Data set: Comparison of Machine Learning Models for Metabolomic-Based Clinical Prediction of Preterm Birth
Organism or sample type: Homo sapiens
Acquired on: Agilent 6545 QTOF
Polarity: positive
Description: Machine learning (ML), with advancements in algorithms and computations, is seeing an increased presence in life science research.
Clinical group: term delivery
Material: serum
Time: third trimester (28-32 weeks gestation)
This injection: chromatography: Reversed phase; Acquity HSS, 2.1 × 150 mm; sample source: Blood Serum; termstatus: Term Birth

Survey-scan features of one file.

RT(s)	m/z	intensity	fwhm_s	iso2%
288	158.118	6.5e2	4	-
288	267.156	5.7e2	5	-
289	578.336	6.9e2	3	-
289	605.273	6.8e2	3	-
289	306.205	2.1e3	3	-
289	864.407	1.4e3	3	-
289	565.224	1.2e3	4	-
289	838.479	8.1e2	19	-
289	917.027	6.8e2	9	-
289	642.870	6.7e2	13	-
289	432.708	6.1e2	3	-
289	861.995	5.8e2	11	-
289	165.088	2.9e3	3	-
289	895.015	1.2e3	10	-
289	941.543	1.0e3	14	-
289	886.011	1.0e3	10	-
289	576.215	8.2e2	3	-
289	902.522	6.9e2	13	-
289	389.801	6.2e2	3	-
289	781.950	6.0e2	12	-
290	251.124	3.3e3	9	-
290	257.099	7.9e2	7	-
290	949.546	7.1e2	18	-
290	676.669	8.8e2	3	-
290	109.101	7.5e2	8	-
290	422.242	7.2e2	5	-
290	837.482	6.9e2	18	-
290	917.527	6.2e2	16	-
290	215.125	1.5e3	5	-
290	453.342	1.4e3	3	-
290	95.086	1.1e3	3	-
290	698.405	8.3e2	13	-
290	942.046	8.1e2	12	-
290	144.549	7.3e2	3	-
290	527.817	6.8e2	15	-
290	894.013	6.7e2	16	-
290	790.952	6.5e2	15	-
290	224.126	5.8e2	4	-
291	195.118	1.3e3	8	-
291	201.112	1.2e3	4	-
291	580.345	1.1e3	8	-
291	608.382	8.3e2	3	-
291	151.075	7.2e2	4	-
291	753.938	6.4e2	12	-
291	896.017	6.3e2	12	-
291	421.239	4.2e3	5	-
291	788.465	1.8e3	15	-
291	123.080	1.3e3	4	-
291	191.067	1.2e3	5	-
291	455.261	7.2e2	3	-
291	957.572	2.4e3	17	-
291	172.133	1.5e3	7	-
291	137.060	9.6e2	3	-
291	297.180	9.1e2	4	-
291	894.512	7.5e2	13	-
291	483.776	5.9e2	15	-
292	212.125	1.3e3	8	-
292	538.808	1.2e3	16	-
292	997.579	1.1e3	12	-
292	472.283	8.4e2	15	-
292	942.546	7.9e2	14	-
292	231.122	7.0e2	4	-
292	355.210	1.1e3	3	-
292	951.050	9.5e2	10	-
292	754.438	7.1e2	13	-
293	461.292	1.0e3	13	-
293	135.092	5.8e2	4	-
293	229.104	3.2e3	6	-
293	483.275	1.2e3	14	-
293	597.270	1.2e3	3	-
293	691.412	7.4e2	21	-
293	352.164	1.8e3	3	-
294	847.507	1.5e3	19	-
294	317.156	1.5e3	9	-
294	372.224	1.3e3	3	-
294	594.844	1.0e3	16	-
294	182.087	7.4e2	11	-
294	315.136	6.0e2	4	-
294	539.312	1.2e3	16	-
294	950.549	1.0e3	12	-
294	997.078	7.5e2	10	-
294	227.088	6.0e2	7	-
294	583.351	5.8e2	13	-
295	225.109	4.3e3	7	-
295	899.532	1.1e3	16	-
295	244.123	9.8e2	9	-
295	809.472	7.4e2	14	-
295	948.549	5.8e2	19	-
295	239.125	2.4e3	3	-
295	627.318	2.0e3	3	-
295	594.344	1.5e3	16	-
295	649.876	1.4e3	14	-
295	703.413	9.1e2	12	-
295	325.154	1.5e3	3	-
295	483.288	1.1e3	3	-
295	516.826	1.0e3	12	-
295	636.370	7.1e2	18	-
296	268.151	3.2e3	4	-
296	182.189	1.0e3	4	-
296	588.407	1.8e3	3	-
296	297.093	8.1e2	4	-
296	340.177	3.3e3	3	-
296	199.093	2.7e3	3	-
296	387.161	1.0e3	4	-
296	486.189	6.2e2	3	-
296	971.371	5.9e2	4	-
297	650.380	1.2e3	16	-
297	657.366	2.2e3	3	-
297	238.143	1.1e3	3	-
297	435.218	8.9e2	6	-
297	327.140	8.9e2	10	-
297	920.538	7.5e2	12	-
297	178.086	6.0e2	4	-
298	865.506	7.0e2	13	-
298	169.086	6.8e2	4	-
298	345.187	6.0e2	9	-
298	191.115	1.4e3	3	-
298	109.064	7.3e2	5	-
298	705.412	1.8e3	15	-
298	279.181	1.7e3	3	-
298	140.094	1.5e3	3	-
298	572.360	8.3e2	14	-
298	207.062	6.3e2	6	-
298	627.893	6.2e2	14	-
299	465.266	2.4e3	5	-
299	742.301	5.9e2	3	-
299	184.133	5.7e2	4	-
299	213.146	1.3e3	3	-
299	165.088	1.0e3	4	-
299	814.480	7.3e2	14	-
299	802.479	6.0e2	24	-
299	921.540	5.8e2	12	-
300	706.414	7.1e2	19	-
300	281.098	8.2e2	9	-
300	712.418	6.1e2	16	-
300	179.063	3.8e3	3	-
300	207.098	2.2e3	5	-
300	231.122	1.7e3	4	-
301	196.094	1.0e3	4	-
301	164.557	1.0e3	4	-
301	204.104	8.2e2	3	-
301	175.073	1.2e3	4	-
301	347.167	9.7e2	3	-
301	816.480	1.7e3	13	-
301	760.945	1.5e3	13	-
301	928.549	9.3e2	16	-
301	372.225	8.6e2	3	-
302	747.439	7.2e2	18	-
302	873.015	8.0e2	13	-
302	925.547	6.2e2	17	-
302	362.189	2.0e3	4	-
302	701.392	6.7e2	3	-
303	934.552	6.3e2	17	-
303	111.080	2.3e3	4	-
303	181.084	1.7e3	3	-
303	235.094	1.6e3	4	-
303	872.515	1.5e3	13	-
304	361.182	1.6e3	8	-
304	114.091	1.3e3	4	-
304	823.485	6.9e2	12	-
304	872.012	1.4e3	12	-
304	927.547	1.3e3	14	-
304	211.093	1.2e3	12	-
305	221.114	1.3e3	5	-
305	983.080	9.0e2	15	-
305	219.098	7.7e2	4	-
305	199.094	3.3e3	3	-
305	401.177	1.6e3	4	-
305	244.107	8.5e2	3	-
305	188.070	5.9e2	3	-
306	124.557	3.3e3	6	-
306	104.044	1.7e3	6	-
306	167.594	1.1e3	4	-
306	279.083	2.3e3	3	-
306	177.088	1.9e3	4	-
306	281.174	1.7e3	3	-
306	125.059	6.4e2	6	-
306	159.536	6.0e2	3	-
306	251.184	3.4e3	5	-
306	392.232	1.4e3	7	-
306	255.206	6.8e2	4	-
307	150.089	2.0e3	12	-
307	212.058	1.9e3	6	-
307	145.070	1.7e3	7	-
307	335.136	1.7e3	6	-
307	83.085	6.6e2	5	-
307	189.089	2.5e3	3	-
307	509.291	1.3e3	6	-
307	153.090	1.2e3	10	-
307	384.203	1.0e3	3	-
307	226.968	6.4e2	8	-
308	287.146	2.1e3	12	-
308	207.063	3.3e3	3	-
308	267.994	1.9e3	9	-
309	483.292	7.7e2	4	-
309	682.239	8.7e2	4	-
309	674.256	8.4e2	3	-
309	167.070	6.5e2	4	-
310	663.266	9.5e2	4	-
310	594.359	8.3e2	4	-
